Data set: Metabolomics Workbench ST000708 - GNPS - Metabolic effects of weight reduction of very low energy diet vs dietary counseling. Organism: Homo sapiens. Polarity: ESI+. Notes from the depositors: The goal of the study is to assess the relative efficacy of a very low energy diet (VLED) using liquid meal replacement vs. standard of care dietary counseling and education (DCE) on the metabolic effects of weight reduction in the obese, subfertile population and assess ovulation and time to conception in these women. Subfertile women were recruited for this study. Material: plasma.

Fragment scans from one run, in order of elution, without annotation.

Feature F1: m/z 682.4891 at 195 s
(324.1830 : 188); (327.2786 : 54); (327.2901 : 9); (338.2012 : 95); (430.2552 : 75); (608.4586 : 51); (664.4854 : 176); (682.4944 : 999)

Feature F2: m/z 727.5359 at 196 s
(309.2088 : 136); (323.2238 : 131); (383.2482 : 39); (443.2696 : 147); (607.4943 : 153); (667.5160 : 999); (727.5391 : 89)

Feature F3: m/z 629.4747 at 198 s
(419.1779 : 56); (465.2396 : 89); (465.2685 : 148); (465.3081 : 118); (509.1932 : 93); (509.2091 : 31); (509.2251 : 93); (511.1570 : 31); (525.2160 : 197); (567.3432 : 65); (569.2863 : 262); (569.3907 : 33); (612.4110 : 102); (629.4720 : 999)

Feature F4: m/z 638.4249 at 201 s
(59.0637 : 159); (165.0347 : 39); (353.1864 : 25); (354.1879 : 48); (525.2032 : 34); (526.2372 : 11); (578.1756 : 6); (578.1932 : 21); (578.2040 : 32); (578.2147 : 42); (582.2832 : 73); (638.4286 : 999)

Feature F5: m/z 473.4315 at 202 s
(88.1124 : 999); (301.1371 : 18); (314.2820 : 75); (327.9849 : 38); (353.2285 : 178); (353.2516 : 119); (355.2350 : 79); (413.2514 : 450); (413.2679 : 932); (413.2997 : 171); (414.2557 : 64); (456.2904 : 23); (473.4383 : 355)

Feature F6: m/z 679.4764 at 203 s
(88.1081 : 11); (100.1126 : 91); (184.0744 : 188); (617.1633 : 105); (618.1750 : 135); (618.1867 : 150); (619.1795 : 999); (619.2134 : 105)

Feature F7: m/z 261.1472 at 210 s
(71.9597 : 72); (89.0588 : 58); (91.0545 : 47); (96.9603 : 72); (98.9752 : 999); (98.9875 : 206); (99.0118 : 85); (99.9802 : 247); (140.0019 : 285); (140.0170 : 58); (140.9624 : 58); (141.0051 : 217); (141.0391 : 181); (156.9127 : 61); (158.9915 : 173); (159.0316 : 358); (159.9648 : 62); (159.9961 : 332); (160.0255 : 54); (160.0359 : 143); (177.0710 : 65); (200.0228 : 104); (200.0525 : 82); (200.9881 : 138); (200.9995 : 69); (201.0211 : 160); (201.0668 : 177); (244.1252 : 57)

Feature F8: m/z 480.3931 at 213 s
(88.1129 : 688); (89.1145 : 297); (90.1164 : 29); (177.0972 : 50); (223.0600 : 43); (272.0205 : 21); (359.9672 : 39); (414.2774 : 59); (420.2310 : 42); (445.3748 : 17); (445.3972 : 9); (451.3018 : 15); (463.3749 : 67); (463.4056 : 105); (480.3903 : 999)

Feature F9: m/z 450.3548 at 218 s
(59.0621 : 999); (60.0646 : 226); (60.0835 : 174); (81.0736 : 18); (88.1132 : 48); (127.0864 : 12); (149.0208 : 62); (285.9924 : 52); (286.0151 : 69); (389.9171 : 81); (391.2869 : 399); (415.3548 : 281); (433.3704 : 64)

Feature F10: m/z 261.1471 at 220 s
(54.9889 : 79); (82.9973 : 47); (96.9624 : 55); (96.9971 : 28); (98.9765 : 999); (99.0088 : 37); (99.9775 : 163); (100.9533 : 49); (101.9554 : 38); (117.0284 : 40); (140.0008 : 212); (140.9611 : 127); (140.9753 : 119); (141.0032 : 332); (141.0390 : 260); (158.9927 : 41); (159.0310 : 267); (160.0004 : 248); (160.0356 : 209); (200.9742 : 40); (201.0128 : 40); (201.0296 : 112); (201.0596 : 185); (201.0693 : 66); (201.1050 : 268); (219.1485 : 28); (243.0273 : 29); (244.1926 : 29)

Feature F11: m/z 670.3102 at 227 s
(329.0954 : 12); (385.1531 : 11); (409.0535 : 15); (541.1546 : 88); (597.2162 : 268); (653.2792 : 999); (670.3082 : 201)

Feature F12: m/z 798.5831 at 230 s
(113.1314 : 24); (149.0229 : 218); (167.0325 : 57); (261.1483 : 40); (279.1578 : 97); (390.0498 : 12); (391.2838 : 999); (408.3102 : 26); (780.5534 : 23); (798.5816 : 150)

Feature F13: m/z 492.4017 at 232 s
(60.0826 : 19); (100.1138 : 46); (101.1139 : 21); (102.1280 : 999); (149.0228 : 37); (251.0447 : 44); (307.1072 : 55); (363.1696 : 146); (374.2680 : 20); (391.2829 : 38); (419.2326 : 101); (475.2942 : 190); (492.4005 : 500)

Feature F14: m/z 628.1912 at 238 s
(73.0472 : 23); (147.0658 : 16); (149.0445 : 16); (207.0311 : 72); (221.0834 : 10); (223.0620 : 230); (241.0709 : 26); (248.9845 : 14); (265.0171 : 22); (266.9974 : 212); (281.0511 : 243); (297.0801 : 82); (299.0593 : 13); (341.0175 : 229); (355.0683 : 991); (371.1006 : 999); (389.1061 : 32); (400.9883 : 10); (415.0338 : 15); (429.0876 : 149); (429.1209 : 13); (445.1184 : 283); (577.1277 : 20); (593.1540 : 85); (593.1932 : 11); (611.1661 : 44); (628.1920 : 659)

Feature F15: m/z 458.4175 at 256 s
(88.1119 : 999); (155.0287 : 75); (173.0389 : 79); (174.0419 : 35); (225.2289 : 40); (286.1663 : 107); (331.2685 : 12); (336.0134 : 24); (397.2822 : 159); (398.2955 : 996); (423.3677 : 123); (440.3294 : 42); (441.3874 : 112)

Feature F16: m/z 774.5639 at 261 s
(184.0723 : 169); (756.5457 : 335); (772.0707 : 6); (774.5549 : 999)

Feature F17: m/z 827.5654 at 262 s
(83.0894 : 28); (100.1124 : 50); (279.1600 : 34); (391.2697 : 30); (391.2903 : 40); (392.2747 : 60); (392.2943 : 10); (436.3379 : 74); (437.3376 : 168); (437.3745 : 32); (621.6633 : 50); (635.9315 : 13); (642.5207 : 26); (698.7996 : 13); (721.7974 : 14); (723.7572 : 54); (736.4529 : 55); (749.8812 : 55); (765.7939 : 14); (767.4137 : 98); (767.4841 : 139); (809.5873 : 86); (827.5704 : 999)

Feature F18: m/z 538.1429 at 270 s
(190.9981 : 36); (207.0304 : 533); (223.0630 : 995); (281.0499 : 999); (283.0417 : 54); (297.0807 : 99); (299.0596 : 140); (326.9601 : 22); (360.3094 : 18); (478.2896 : 44); (503.0925 : 21); (503.1167 : 32); (505.0926 : 16); (521.1174 : 375); (538.1473 : 462)

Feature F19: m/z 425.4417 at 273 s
(88.0767 : 86); (88.1132 : 999); (181.0492 : 18); (240.1471 : 14); (425.4416 : 111)

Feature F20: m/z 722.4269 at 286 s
(60.0837 : 6); (100.1129 : 10); (101.1143 : 5); (102.1287 : 227); (335.1728 : 5); (433.1509 : 7); (453.1220 : 7); (509.1847 : 29); (565.2490 : 24); (621.3069 : 413); (623.3101 : 6); (720.1333 : 6); (722.4240 : 999)

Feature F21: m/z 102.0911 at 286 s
(58.0686 : 26); (60.0476 : 999); (60.0833 : 121); (74.0991 : 21); (102.0932 : 639)

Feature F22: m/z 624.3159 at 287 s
(215.1405 : 8); (223.0512 : 23); (224.0561 : 26); (225.0557 : 23); (226.0573 : 9); (272.2094 : 10); (273.2105 : 10); (274.2159 : 11); (279.1096 : 12); (280.1162 : 12); (281.1171 : 24); (282.1240 : 10); (298.1334 : 8); (335.1728 : 9); (337.1838 : 27); (379.0938 : 10); (434.1534 : 12); (435.1614 : 12); (436.1686 : 20); (454.1276 : 13); (455.1331 : 30); (456.1263 : 32); (510.1842 : 35); (511.1884 : 99); (512.1918 : 185); (567.2480 : 28); (568.2568 : 134); (624.3137 : 999)

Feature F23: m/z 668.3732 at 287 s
(272.2258 : 20); (279.1207 : 25); (433.1662 : 25); (434.1508 : 25); (455.1375 : 26); (510.1953 : 95); (511.1899 : 57); (566.2576 : 29); (567.2489 : 54); (622.3079 : 94); (622.3301 : 38); (622.3821 : 23); (623.3175 : 717); (627.3205 : 435); (645.3309 : 23); (668.3697 : 999)

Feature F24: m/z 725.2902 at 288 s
(102.1296 : 30); (103.1334 : 11); (624.3167 : 67); (643.2879 : 999); (684.2291 : 146); (725.2922 : 466)

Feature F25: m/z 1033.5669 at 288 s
(413.2643 : 400); (643.2880 : 830); (643.3508 : 13); (1033.5610 : 999)

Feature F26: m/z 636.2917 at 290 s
(209.0366 : 99); (321.1461 : 31); (337.1537 : 251); (549.3881 : 120); (556.4465 : 81); (619.2632 : 191); (619.2925 : 999); (619.3191 : 404); (621.2885 : 43); (621.3106 : 224)

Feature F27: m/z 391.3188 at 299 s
(57.0728 : 20); (71.0869 : 32); (113.1327 : 19); (121.0286 : 21); (149.0231 : 999); (167.0339 : 122); (261.1485 : 20); (279.1580 : 69)

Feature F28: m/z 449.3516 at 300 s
(59.0626 : 999); (284.9514 : 22); (350.3325 : 92); (356.0838 : 24)

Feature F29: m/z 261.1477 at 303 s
(96.9962 : 40); (98.9759 : 999); (99.0147 : 64); (99.9791 : 319); (138.9675 : 48); (139.0043 : 121); (140.0020 : 246); (140.9641 : 113); (141.0051 : 274); (141.0390 : 223); (158.9979 : 49); (159.0091 : 29); (159.0301 : 191); (159.0378 : 58); (160.0000 : 175); (160.0207 : 58); (160.0381 : 224); (178.0576 : 82); (178.1026 : 41); (180.9838 : 69); (200.0570 : 98); (201.0156 : 313); (201.0661 : 397); (202.0746 : 44); (219.0768 : 46); (220.0462 : 61); (220.0902 : 152); (261.1507 : 41)

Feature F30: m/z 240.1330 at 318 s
(58.0703 : 9); (73.0271 : 10); (84.0815 : 17); (85.0408 : 334); (101.0625 : 15); (102.0888 : 9); (103.0348 : 12); (114.0332 : 21); (127.0859 : 685); (149.0240 : 60); (153.0703 : 8); (155.1167 : 15); (164.0793 : 27); (177.0540 : 8); (180.9767 : 12); (198.0754 : 17); (198.0916 : 46); (198.1105 : 40); (198.1199 : 12); (199.0016 : 17); (223.1159 : 25); (240.1335 : 999)

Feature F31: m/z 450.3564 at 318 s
(57.0693 : 34); (58.8892 : 26); (59.0623 : 999); (60.0678 : 166); (60.0816 : 173); (95.0843 : 33); (149.0210 : 150); (155.0745 : 28); (167.0267 : 58); (285.9927 : 113); (323.1577 : 60); (324.1912 : 60); (345.9906 : 41); (349.2220 : 83); (351.3400 : 63); (365.2458 : 43); (367.1626 : 53); (367.2094 : 43); (391.2777 : 61); (397.3691 : 89); (397.3959 : 22); (433.2034 : 70); (433.2255 : 46); (433.3203 : 185); (433.3354 : 46); (433.3592 : 23); (433.4015 : 556); (433.4399 : 93)

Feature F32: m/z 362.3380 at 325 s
(164.0813 : 21); (241.9857 : 179); (327.2469 : 321); (345.2493 : 15); (345.3240 : 30); (362.3372 : 999)

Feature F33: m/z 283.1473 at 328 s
(80.9759 : 49); (96.9482 : 156); (102.9669 : 531); (114.9615 : 999); (162.9856 : 251); (163.0236 : 431); (171.0203 : 207); (171.0292 : 53); (196.1457 : 38); (223.0419 : 81); (223.0661 : 121); (223.0872 : 40); (224.1414 : 81); (227.0858 : 570); (283.1434 : 727)

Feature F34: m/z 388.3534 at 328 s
(55.0552 : 10); (83.0526 : 25); (101.0585 : 61); (111.0425 : 63); (129.0527 : 147); (129.0642 : 23); (129.0752 : 12); (147.0638 : 57); (173.1274 : 27); (241.1752 : 74); (259.1848 : 22); (259.2211 : 22); (371.2213 : 39); (371.2350 : 26); (371.3148 : 280); (388.3521 : 999)

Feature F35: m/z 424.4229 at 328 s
(59.0657 : 394); (89.0567 : 189); (89.0645 : 42); (239.1500 : 999); (261.1757 : 72); (347.2712 : 83); (364.2517 : 510); (407.2043 : 90); (407.3353 : 270)

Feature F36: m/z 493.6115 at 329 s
(59.0671 : 16); (60.0786 : 32); (88.1127 : 20); (102.1282 : 999); (103.0875 : 43); (103.1292 : 271); (103.1372 : 43); (149.0295 : 77); (165.0881 : 216); (167.0358 : 108); (251.0401 : 299); (252.0552 : 100); (364.1711 : 120); (420.2361 : 387); (427.3620 : 43); (430.3692 : 196); (445.3587 : 465); (445.3704 : 133); (448.3472 : 133); (476.2857 : 69); (476.3082 : 92)

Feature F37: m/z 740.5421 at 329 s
(88.1121 : 180); (184.0763 : 41); (350.3316 : 151); (364.2600 : 58); (723.4284 : 108); (730.5211 : 109); (730.5524 : 204); (731.5446 : 109); (732.5241 : 27); (740.5367 : 999)

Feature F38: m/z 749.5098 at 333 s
(59.0713 : 15); (184.0756 : 70); (339.2904 : 12); (450.2906 : 103); (450.3013 : 14); (479.2982 : 57); (502.3280 : 268); (547.4779 : 251); (566.4935 : 177); (616.1884 : 48); (635.4123 : 33); (662.5087 : 17); (690.4656 : 17); (749.5168 : 999)

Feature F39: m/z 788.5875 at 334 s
(184.0717 : 123); (513.3630 : 11); (601.5109 : 16); (602.5118 : 19); (602.5382 : 16); (603.5214 : 128); (728.2091 : 17); (730.5352 : 999); (788.5881 : 224)

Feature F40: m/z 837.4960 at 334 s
(146.9846 : 7); (547.4667 : 18); (569.4447 : 59); (569.4734 : 22); (569.5123 : 10); (651.5422 : 11); (652.5336 : 234); (652.5896 : 12); (693.4371 : 93); (752.5176 : 512); (793.5276 : 20); (837.4968 : 999)

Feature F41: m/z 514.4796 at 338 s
(88.1131 : 636); (115.0400 : 166); (413.2631 : 622); (514.4833 : 999)

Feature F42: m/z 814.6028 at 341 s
(184.0719 : 121); (756.5501 : 999); (814.6005 : 230)

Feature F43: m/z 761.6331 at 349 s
(184.0726 : 229); (685.5533 : 12); (703.5684 : 999)

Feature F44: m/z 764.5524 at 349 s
(184.0721 : 202); (577.5021 : 5); (578.5121 : 6); (579.5284 : 61); (581.4841 : 5); (617.1771 : 6); (617.1935 : 6); (621.4936 : 11); (623.5020 : 17); (666.4825 : 15); (679.4601 : 7); (704.2876 : 8); (706.5328 : 385); (725.5488 : 26); (725.5711 : 19); (726.5597 : 20); (733.5325 : 10); (764.5522 : 999)

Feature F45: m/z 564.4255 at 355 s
(85.0989 : 23); (88.1126 : 12); (120.9946 : 240); (167.1754 : 48); (193.0188 : 284); (289.1767 : 94); (289.1906 : 42); (361.2080 : 327); (379.2053 : 239); (547.4000 : 896); (547.4466 : 115); (564.4282 : 999)

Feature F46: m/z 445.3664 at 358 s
(55.0592 : 27); (57.0713 : 14); (69.0687 : 23); (109.0685 : 39); (139.0750 : 65); (151.0751 : 79); (165.0659 : 47); (165.0804 : 24); (185.1126 : 50); (185.1308 : 100); (186.1247 : 82); (193.0887 : 51); (203.1040 : 26); (289.2874 : 153); (307.2906 : 65); (307.3044 : 24); (315.2493 : 98); (316.1711 : 33); (428.3608 : 57); (428.3894 : 86); (429.0811 : 38); (445.3621 : 999)

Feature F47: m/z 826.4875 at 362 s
(341.3047 : 79); (459.2195 : 17); (627.5327 : 999); (739.4586 : 131)

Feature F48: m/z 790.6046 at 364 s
(184.0717 : 235); (369.3492 : 77); (404.3889 : 26); (603.5351 : 117); (604.5358 : 166); (605.5390 : 999); (649.5160 : 792); (732.5510 : 504); (788.0287 : 11)

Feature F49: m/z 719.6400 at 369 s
(124.9994 : 29); (184.0728 : 999); (185.0758 : 340); (186.0773 : 145); (701.5826 : 50); (717.3053 : 29)

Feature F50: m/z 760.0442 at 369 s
(86.0975 : 21); (124.9998 : 51); (184.0731 : 999); (185.0759 : 275); (186.0773 : 58); (757.1522 : 27); (758.1473 : 30)

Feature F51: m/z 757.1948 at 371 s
(184.0717 : 999); (184.0879 : 317); (575.5050 : 345); (628.9518 : 90)
